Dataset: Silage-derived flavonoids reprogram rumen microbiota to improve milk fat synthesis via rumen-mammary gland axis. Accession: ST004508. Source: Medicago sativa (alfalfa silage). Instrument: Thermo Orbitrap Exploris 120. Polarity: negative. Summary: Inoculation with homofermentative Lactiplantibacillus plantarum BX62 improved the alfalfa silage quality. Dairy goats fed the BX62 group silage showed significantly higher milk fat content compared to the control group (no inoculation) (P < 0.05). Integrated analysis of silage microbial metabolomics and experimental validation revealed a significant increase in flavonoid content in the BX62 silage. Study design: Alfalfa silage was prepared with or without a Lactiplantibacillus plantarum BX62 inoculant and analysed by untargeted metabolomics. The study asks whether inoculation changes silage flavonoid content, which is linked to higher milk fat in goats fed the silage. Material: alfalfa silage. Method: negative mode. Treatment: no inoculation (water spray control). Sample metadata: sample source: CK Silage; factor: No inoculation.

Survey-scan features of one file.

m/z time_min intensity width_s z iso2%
125.035 0.63 2.1e7 2 1 2
96.960 0.63 2.1e7 30 - -
182.045 0.63 9.2e6 2 1 -
213.123 0.63 9.6e7 2 1 1
229.155 0.63 1.1e7 3 1 -
285.108 0.63 8.9e6 2 1 -
131.034 0.64 1.6e7 4 1 -
161.081 0.65 1.1e7 4 1 -
227.103 0.67 2.9e7 4 1 -
182.005 0.67 9.6e6 5 2 -
365.017 0.68 3.8e7 6 1 3
218.102 0.73 2.5e7 4 1 3
89.024 0.75 3.1e8 6 - -
117.055 0.77 1.5e7 2 1 -
99.008 0.79 2.4e7 6 1 -
188.092 0.79 7.9e6 5 1 -
190.053 0.80 1.6e7 5 - -
158.082 0.81 2.5e7 8 1 -
181.050 0.82 2.7e7 6 1 1
89.024 0.83 2.4e8 4 - -
153.019 0.85 3.9e7 6 1 1
216.087 0.85 2.4e7 8 1 1
417.102 0.85 1.2e7 5 1 4
198.076 0.85 7.9e6 5 1 -
227.103 0.86 1.1e7 6 - -
89.024 0.92 2.2e8 5 - -
227.139 0.93 3.3e7 29 1 1
153.019 0.98 1.9e7 4 - -
89.024 0.99 2.0e8 5 - -
407.171 1.00 2.9e7 11 1 4
203.082 1.02 2.1e8 13 1 -
429.153 1.02 1.3e7 11 1 4
89.024 1.07 1.8e8 7 - -
153.019 1.07 2.1e7 4 - -
327.071 1.12 4.2e7 12 1 3
153.019 1.19 2.9e7 12 - -
89.024 1.22 1.4e8 4 - -
89.024 1.31 1.3e8 9 - -
188.092 1.38 1.3e7 25 1 -
89.024 1.44 1.1e8 2 1 -
